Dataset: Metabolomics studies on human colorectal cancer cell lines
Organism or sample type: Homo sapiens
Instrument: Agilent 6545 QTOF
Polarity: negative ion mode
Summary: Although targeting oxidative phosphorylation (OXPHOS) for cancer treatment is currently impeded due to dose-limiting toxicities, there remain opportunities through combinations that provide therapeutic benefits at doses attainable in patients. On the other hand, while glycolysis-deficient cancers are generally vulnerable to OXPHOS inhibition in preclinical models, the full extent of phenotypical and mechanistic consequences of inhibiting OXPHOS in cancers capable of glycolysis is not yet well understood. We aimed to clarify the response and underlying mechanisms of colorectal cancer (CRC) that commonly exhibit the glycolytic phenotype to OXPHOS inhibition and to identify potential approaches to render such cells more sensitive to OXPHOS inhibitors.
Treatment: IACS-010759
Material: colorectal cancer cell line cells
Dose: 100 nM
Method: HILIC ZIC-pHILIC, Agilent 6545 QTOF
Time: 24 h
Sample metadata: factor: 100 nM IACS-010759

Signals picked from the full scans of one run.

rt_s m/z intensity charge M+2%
1176 222.013 2.7e3 - -
1176 282.053 2.1e3 - -
1176 141.034 5.3e3 - -
1176 130.993 5.2e3 - -
1176 361.123 4.0e3 1 -
1176 282.034 3.7e3 - -
1176 147.029 3.0e3 - -
1176 307.002 2.3e3 - -
1176 111.007 2.3e3 - -
1177 205.052 7.5e3 - -
1177 162.049 6.7e3 - -
1177 97.030 6.5e3 - -
1177 361.006 3.2e3 - -
1177 129.019 2.7e3 - -
1178 221.029 8.5e3 - -
1178 239.041 7.5e3 1 -
1178 117.033 6.6e3 - -
1178 159.030 6.4e3 - -
1178 241.051 4.4e3 - -
1178 162.065 3.2e3 - -
1178 611.142 2.7e3 1 -
1178 83.014 2.6e3 - -
1178 141.019 1.1e4 - -
1178 223.063 4.4e3 - -
1178 143.035 3.3e3 - -
1179 223.045 8.4e3 - -
1179 201.055 6.8e3 - -
1179 283.048 6.5e3 1 -
1179 71.025 3.5e3 - -
1179 101.036 3.5e3 - -
1179 97.042 3.5e3 - -
1179 367.127 3.0e3 - -
1179 322.976 2.8e3 - -
1180 99.021 9.7e3 - -
1180 71.015 7.0e3 - -
1180 101.025 6.7e3 - -
1180 237.142 4.2e3 - -
1180 79.019 2.4e3 - -
1180 234.926 2.3e3 - -
1180 367.105 6.1e3 - -
1180 337.925 3.0e3 - -
1180 239.158 2.7e3 - -
1180 113.037 2.4e3 - -
1180 361.145 2.4e3 - -
1180 169.098 2.1e3 - -
1181 204.056 2.1e3 - -
1182 85.030 6.7e3 - -
1182 85.041 3.5e3 - -
1182 73.030 3.2e3 - -
1182 242.069 2.4e3 - -
1182 125.038 9.8e3 - -
1182 257.003 6.0e3 - -
1182 217.011 4.1e3 - -
1182 159.045 3.0e3 - -
1182 215.050 2.6e3 - -
1182 189.031 2.5e3 - -
1182 444.995 2.2e3 - -
1183 113.024 4.6e3 - -
1183 257.028 3.1e3 - -
1183 281.003 2.5e3 - -
1183 263.037 2.2e3 - -
1184 360.143 7.9e3 - -
1184 204.913 6.1e3 - -
1184 217.030 3.3e3 - -
1184 338.948 2.5e3 - -
1184 223.170 2.3e3 - -
1185 177.057 2.5e3 - -
1185 88.013 2.4e3 - -
1185 89.037 2.1e3 - -
1186 177.040 4.7e3 - -
1186 560.899 4.3e3 - -
1188 331.000 2.3e3 - -
1188 188.998 2.4e3 - -
1188 222.014 2.1e3 - -
1189 78.977 2.4e3 - -
1190 174.957 7.2e3 - -
1192 234.922 3.1e3 - -
1193 204.929 3.3e3 - -
1193 544.965 3.1e3 - -
1193 394.997 2.4e3 - -
1193 337.926 2.9e3 - -
1195 156.959 2.6e3 - -
1199 260.879 4.3e3 - -
1201 382.817 3.7e3 - -
1201 326.850 3.4e3 - -
1201 337.926 3.1e3 - -
1201 260.899 2.4e3 - -
1203 482.985 2.1e3 - -
1203 482.960 3.7e3 - -
1204 444.994 2.1e3 - -
1205 138.942 7.7e3 - -
1205 464.762 2.7e3 - -
1209 398.791 3.6e3 - -
1209 342.824 5.5e3 - -
1209 342.846 2.6e3 - -
1210 358.821 2.9e3 - -
1211 398.814 2.2e3 - -
1211 220.887 1.1e4 - -
1214 276.873 3.7e3 - -
1215 174.956 4.0e3 - -
1215 138.956 3.9e3 - -
1216 71.015 4.4e3 - -
1216 71.025 2.5e3 - -
1216 257.926 2.2e3 - -
1217 560.899 4.0e3 - -
1217 480.762 2.1e3 - -
1219 338.988 4.4e3 - -
1220 339.009 2.5e3 - -
1220 394.997 2.2e3 - -
1220 398.791 3.4e3 - -
1222 358.821 4.0e3 - -
1222 222.885 2.4e3 - -
1224 276.873 3.6e3 - -
1224 496.735 2.4e3 - -
1225 374.795 2.9e3 - -
1226 498.708 2.3e3 - -
1229 496.711 4.8e3 - -
1230 231.004 2.4e3 - -
1231 474.729 2.7e3 - -
1231 458.754 2.6e3 - -
1232 78.978 2.6e3 - -
1232 394.999 2.1e3 - -
1233 358.798 7.4e3 - -
1234 220.905 5.5e3 - -
1236 236.879 8.9e3 - -
1236 238.859 4.4e3 - -
1236 162.949 2.9e3 - -
1236 238.878 2.7e3 - -
1236 173.008 2.4e3 - -
1237 414.765 5.1e3 - -
1237 292.827 7.4e3 - -
1237 129.019 2.9e3 - -
1237 414.787 2.5e3 - -
1238 154.915 1.1e4 - -
1238 603.987 2.1e3 - -
1239 79.004 2.2e3 - -
1239 276.873 3.0e3 - -
1239 336.838 2.1e3 - -
1240 85.041 2.4e3 - -
1241 85.030 3.6e3 - -
1241 374.795 3.6e3 - -
1241 430.739 3.4e3 - -
1242 374.773 6.7e3 - -
1243 292.846 3.6e3 - -
1243 336.816 3.4e3 - -
1243 512.683 2.9e3 - -
1243 360.797 2.5e3 - -
1243 192.022 2.3e3 - -
1245 156.914 2.6e3 - -
1246 238.878 2.5e3 - -
1247 111.022 2.4e3 - -
1247 416.763 2.3e3 3 -
1247 191.037 1.1e4 - -
1247 87.009 2.6e3 - -
1248 78.977 2.6e3 - -
1249 111.009 5.4e3 - -
1249 72.981 3.7e3 - -
1249 134.916 2.4e3 - -
1250 496.736 2.5e3 - -
1251 72.970 7.8e3 - -
1251 116.973 7.2e3 - -
1251 294.825 3.2e3 - -
1253 96.960 8.7e3 - -
1255 242.963 2.4e3 - -
1256 236.909 2.1e3 - -
1257 336.818 3.3e3 - -
1259 596.667 2.1e3 - -
1260 376.771 2.9e3 - -
1262 281.002 2.6e3 - -
1262 417.096 2.2e3 - -
1264 414.789 2.6e3 - -
1264 156.942 2.2e3 - -
1264 496.736 2.3e3 - -
1265 512.691 2.4e3 - -
1267 222.885 2.1e3 - -
1272 480.737 3.9e3 - -
1272 78.978 2.2e3 - -
1273 78.971 3.3e3 - -
1273 603.988 2.5e3 - -
1273 352.099 2.3e3 - -
1273 414.790 2.3e3 - -
1276 458.754 2.3e3 - -
1276 155.066 2.2e3 - -
1276 560.900 2.9e3 - -
1277 276.873 3.3e3 - -
1278 231.005 2.3e3 - -
1279 337.927 2.7e3 - -
1281 1047.905 3.3e3 - -
1282 276.853 6.7e3 - -
1283 398.815 2.3e3 - -
1285 259.012 5.0e3 - -
1285 174.957 4.2e3 - -
1285 394.998 2.6e3 - -
1286 163.988 2.3e3 - -
1286 326.852 2.2e3 - -
1287 259.032 2.6e3 - -
1287 331.001 2.4e3 - -
1287 96.990 4.1e3 - -
1287 560.900 3.2e3 - -
1289 144.975 3.5e3 - -
1289 464.762 2.3e3 - -
1291 281.002 2.6e3 - -
1291 342.847 2.4e3 - -
1292 398.792 4.0e3 - -
1297 276.873 2.8e3 - -
1298 260.900 2.2e3 - -
1300 233.924 3.0e3 - -
1303 144.991 3.0e3 - -
1304 231.005 2.2e3 - -
1305 382.817 2.9e3 - -
1305 156.960 2.5e3 - -
1305 245.918 2.1e3 - -
1308 417.095 4.5e3 - -
1308 579.055 2.4e3 - -
1309 579.026 4.9e3 - -
1309 100.986 3.3e3 - -
1311 120.053 5.9e3 - -
1312 342.846 2.2e3 - -
1312 138.956 3.4e3 - -
1312 260.900 2.3e3 - -
1313 260.880 5.0e3 - -
1314 156.945 5.9e3 - -
1314 337.926 2.4e3 - -
1316 281.003 2.6e3 - -
1317 326.851 3.8e3 - -
1319 174.971 5.5e3 - -
1319 310.903 3.2e3 - -
1320 366.843 2.3e3 - -
1320 194.924 3.1e3 - -
1320 231.005 2.8e3 - -
1320 418.076 2.2e3 - -
1321 331.001 2.4e3 - -
1322 204.913 7.6e3 - -
1322 417.096 5.8e3 - -
1323 234.942 2.5e3 - -
1324 204.930 3.5e3 - -
1325 78.977 3.1e3 - -
1325 444.996 2.3e3 - -
1326 326.032 2.5e3 - -
1328 111.002 2.3e3 - -
1328 233.943 3.3e3 - -
1328 96.960 2.5e3 - -
1329 189.031 2.1e3 - -
1330 135.986 2.1e3 - -
1331 270.939 2.7e3 - -
1332 234.923 4.9e3 - -
1332 234.940 2.6e3 - -
1332 345.000 2.1e3 - -
1333 188.981 6.8e3 - -
1334 120.053 5.6e3 - -
1335 138.955 2.8e3 - -
1335 292.912 4.6e3 - -
1335 394.998 2.6e3 - -
1336 156.959 5.1e3 - -
1337 131.007 2.1e3 - -
1339 188.998 3.7e3 - -
1339 352.098 6.0e3 - -
1340 139.014 2.4e3 - -
1343 326.853 2.9e3 - -
1344 326.850 2.5e3 - -
1345 244.906 4.1e3 - -
1345 326.031 2.7e3 - -
1345 560.901 2.3e3 - -
1347 189.031 2.4e3 - -
1347 337.927 2.3e3 - -
1349 353.079 3.8e3 - -
1349 603.988 2.1e3 - -
1349 233.942 4.8e3 - -
1349 78.977 3.8e3 - -
1350 352.098 6.3e3 - -
1351 96.990 5.2e3 - -
1351 78.968 4.9e3 - -
1351 274.881 2.3e3 - -
1351 263.097 2.6e3 - -
1351 435.107 2.2e3 - -
1353 189.035 2.2e3 - -
1354 210.990 2.9e3 - -
1354 336.898 4.0e3 - -
1354 257.929 2.5e3 - -
1355 294.899 2.9e3 - -
1356 326.035 2.3e3 - -
1356 344.979 3.3e3 - -
1357 223.170 2.7e3 - -
1357 281.107 2.6e3 - -
1358 352.098 6.8e3 - -
1358 257.924 2.3e3 - -
1358 310.876 3.3e3 - -
1359 77.981 3.3e3 - -
1359 320.062 2.4e3 - -
1360 115.921 5.9e3 - -
1360 139.014 2.5e3 - -
1360 188.939 5.1e3 - -
1360 189.032 2.6e3 - -
1360 231.005 2.4e3 - -
1360 96.960 2.3e3 - -
1362 234.940 4.2e3 - -
1362 188.955 2.5e3 - -
1362 289.950 2.1e3 - -
1362 96.990 6.4e3 - -
1362 100.947 2.1e3 - -
1363 352.098 6.7e3 - -
1363 310.922 4.3e3 - -
1363 337.926 2.4e3 - -
1364 138.986 5.7e3 - -
1365 311.168 2.4e3 - -
1365 257.927 2.3e3 - -
1366 326.031 3.0e3 - -
1367 155.962 7.6e3 - -
1367 263.098 2.8e3 - -
1367 293.176 2.4e3 - -
1370 234.924 7.3e3 - -
1370 288.970 5.0e3 - -
1370 293.891 4.3e3 - -
1370 366.926 3.2e3 - -
1370 444.996 2.2e3 - -
1371 258.941 4.2e3 - -
1372 128.035 2.4e3 - -
1373 198.971 6.2e3 - -
1373 233.943 5.0e3 - -
1373 469.945 2.4e3 - -
1373 331.001 2.2e3 - -
1374 234.940 3.7e3 - -
1374 139.002 2.6e3 - -
1375 288.949 1.0e4 - -
1375 274.881 2.8e3 - -
1375 430.973 2.2e3 - -
1376 417.096 8.3e3 - -
1376 144.045 4.4e3 - -
1376 115.934 3.0e3 - -
1377 313.930 7.6e3 - -
1378 210.972 4.3e3 - -
1378 197.958 3.8e3 - -
1379 120.053 6.7e3 - -
1379 122.967 5.3e3 - -
1379 122.983 3.1e3 - -
1379 135.971 2.9e3 - -
1379 326.036 2.5e3 - -
1379 132.923 3.2e3 - -
1379 807.990 2.9e3 - -
1379 189.033 2.6e3 - -
1379 435.107 2.2e3 - -
1380 312.900 2.3e3 - -
1381 267.160 2.2e3 - -
1381 214.914 4.1e3 - -
1381 352.858 2.5e3 - -
1381 255.232 2.1e3 - -
1383 287.953 3.4e3 - -
1383 96.990 4.9e3 - -
1385 137.936 4.7e3 - -
1385 292.911 9.1e3 - -
1385 234.926 6.8e3 - -
1385 188.954 2.3e3 - -
1385 197.975 2.2e3 - -
1386 156.959 5.6e3 - -
1387 326.033 2.7e3 - -
1387 137.988 3.2e3 - -
1388 330.983 2.9e3 - -
1388 139.015 2.1e3 - -
1389 272.902 2.6e3 - -
1389 391.908 3.0e3 - -
1390 310.902 9.5e3 - -
1390 147.029 2.3e3 - -
1390 312.899 2.1e3 - -
1391 234.940 4.5e3 - -
1391 294.900 4.1e3 - -
1392 233.924 9.6e3 - -
1392 165.018 2.3e3 - -
1393 326.031 2.6e3 - -
1393 257.925 2.2e3 - -
1393 133.015 2.7e3 - -
1393 139.002 2.1e3 - -
1394 120.053 5.5e3 - -
1394 310.923 4.6e3 - -
1394 313.952 4.0e3 - -
1394 214.932 2.2e3 - -
1395 238.978 3.7e3 - -
1395 234.924 7.3e3 - -
1395 311.901 2.4e3 - -
1396 137.951 2.3e3 - -
1397 326.035 2.9e3 - -
1397 394.999 2.5e3 - -
1397 435.106 2.5e3 - -
1397 188.955 2.5e3 - -
1397 188.052 2.1e3 - -
1398 233.020 3.1e3 - -
1398 350.869 2.7e3 - -
1398 283.265 2.3e3 - -
1398 274.899 2.1e3 - -
1399 199.954 2.3e3 - -
1399 156.946 9.5e3 - -
1402 289.950 2.2e3 - -
1404 416.088 3.6e3 - -
1405 78.977 2.6e3 - -
1406 283.264 2.3e3 - -
1406 120.053 5.5e3 - -
1407 234.939 4.2e3 - -
1409 228.932 3.5e3 - -
1409 257.925 2.6e3 - -
1410 258.940 4.6e3 - -
1412 313.952 3.2e3 - -
